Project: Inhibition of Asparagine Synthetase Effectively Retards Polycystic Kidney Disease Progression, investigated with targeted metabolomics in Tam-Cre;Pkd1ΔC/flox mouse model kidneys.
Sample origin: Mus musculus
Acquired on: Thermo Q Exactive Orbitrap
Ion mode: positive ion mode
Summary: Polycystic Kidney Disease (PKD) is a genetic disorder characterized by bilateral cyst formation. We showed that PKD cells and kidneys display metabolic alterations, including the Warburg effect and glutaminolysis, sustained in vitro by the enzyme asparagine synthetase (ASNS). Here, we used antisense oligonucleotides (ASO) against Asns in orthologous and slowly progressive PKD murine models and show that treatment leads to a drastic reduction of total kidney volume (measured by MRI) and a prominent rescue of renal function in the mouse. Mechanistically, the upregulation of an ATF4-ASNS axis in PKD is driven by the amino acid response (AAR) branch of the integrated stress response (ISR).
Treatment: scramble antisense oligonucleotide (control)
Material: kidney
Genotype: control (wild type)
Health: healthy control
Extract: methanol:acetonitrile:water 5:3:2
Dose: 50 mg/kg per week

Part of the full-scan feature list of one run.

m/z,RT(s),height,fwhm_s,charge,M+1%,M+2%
798.537,228,2.5e5,2,-,-,-
189.489,228,2.0e5,2,-,-,-
383.789,228,1.9e5,3,-,-,-
113.518,228,1.0e6,2,-,-,-
438.298,228,8.1e5,2,-,-,-
196.994,228,7.0e5,2,-,-,-
422.761,228,6.0e5,2,2,53,-
95.044,228,5.4e5,3,-,-,-
96.515,228,5.0e5,5,-,-,-
119.515,228,4.8e5,1,-,-,-
169.977,228,4.4e5,3,-,-,-
506.361,228,4.4e5,2,-,-,-
113.029,228,3.9e5,2,-,-,-
410.762,228,3.8e5,3,-,-,-
155.987,228,3.5e5,4,-,-,-
122.964,228,3.4e5,3,-,-,-
114.558,228,3.4e5,4,-,-,-
430.251,228,2.6e5,2,-,-,-
77.999,228,2.2e6,4,-,-,-
81.521,228,2.0e6,3,-,-,-
125.530,228,1.9e6,2,-,-,-
411.740,228,1.3e6,4,2,49,-
161.494,228,8.8e5,2,-,-,-
421.265,228,8.0e5,3,2,44,-
172.977,228,8.0e5,3,-,-,-
409.743,228,7.0e5,2,2,56,-
196.017,228,6.6e5,15,-,-,-
352.291,228,6.1e5,4,2,57,-
96.011,228,5.5e5,2,-,-,-
379.250,228,5.1e5,3,2,66,-
436.766,228,4.9e5,3,-,-,-
150.988,228,3.2e5,3,-,-,-
152.489,228,3.1e5,2,-,-,-
341.923,228,2.6e5,3,-,-,-
496.340,228,2.2e5,3,-,-,-
359.167,228,1.9e5,2,-,-,-
407.756,228,2.0e6,4,-,-,-
423.758,228,1.8e6,4,2,56,-
122.547,228,1.4e6,4,-,-,-
704.579,228,1.4e6,5,-,-,-
105.016,228,1.1e6,3,-,-,-
415.763,228,1.0e6,3,2,38,-
168.999,228,8.7e5,3,-,-,-
155.991,228,8.6e5,18,-,-,-
140.981,228,7.5e5,1,-,-,-
165.983,228,7.3e5,2,-,-,-
150.996,228,6.2e5,3,-,-,-
94.546,228,5.8e5,3,-,-,-
393.740,228,5.0e5,4,2,47,-
436.260,228,4.3e5,3,-,-,-
397.263,228,3.1e5,3,-,-,-
126.030,228,3.1e5,1,-,-,-
422.274,228,2.7e5,2,-,-,-
129.524,228,2.6e5,3,-,-,-
310.162,228,2.5e5,4,-,-,-
74.060,228,2.3e5,7,-,-,-
202.078,229,2.2e6,21,1,16,-
343.286,229,2.0e6,4,2,44,-
137.037,229,1.3e6,2,-,-,-
127.972,229,6.2e5,2,-,-,-
133.033,229,5.4e5,1,-,-,-
433.766,229,3.9e5,4,-,-,-
94.547,229,3.1e5,5,-,-,-
143.997,229,2.7e5,4,-,-,-
105.516,229,2.5e5,2,-,-,-
414.263,229,1.6e5,3,-,-,-
420.764,229,1.6e6,4,-,-,-
178.991,229,1.3e6,3,-,-,-
419.756,229,7.6e5,2,2,66,-
191.001,229,5.6e5,1,-,-,-
125.964,229,4.5e5,2,-,-,-
435.758,229,4.4e5,4,-,-,-
166.991,229,4.0e5,3,-,-,-
193.504,229,2.8e5,2,-,-,-
398.766,229,2.7e5,2,2,80,-
155.975,229,2.3e5,4,-,-,-
370.355,229,1.8e5,4,-,-,-
791.578,229,1.8e5,3,-,-,-
137.964,229,1.6e5,3,-,-,-
300.633,229,1.2e6,1,2,28,-
181.996,229,7.7e5,2,-,-,-
301.631,229,6.9e5,1,-,-,-
289.631,229,5.7e5,2,-,-,-
117.024,229,5.2e5,3,-,-,-
610.371,229,4.5e5,2,-,-,-
111.530,229,3.1e5,2,-,-,-
371.264,229,2.7e5,2,-,-,-
429.750,229,2.7e5,3,-,-,-
172.991,229,2.6e5,2,-,-,-
405.740,229,2.4e5,4,-,-,-
89.002,229,1.8e5,2,-,-,-
91.028,229,1.8e5,9,-,-,-
288.633,230,1.7e6,2,2,22,-
337.595,230,6.3e5,1,2,36,-
259.620,230,6.1e5,2,-,-,-
279.647,230,5.5e5,1,-,-,-
298.636,230,4.4e5,1,-,-,-
349.595,230,3.8e5,2,-,-,-
353.162,230,2.8e5,2,-,-,-
290.629,230,1.9e5,1,-,-,-
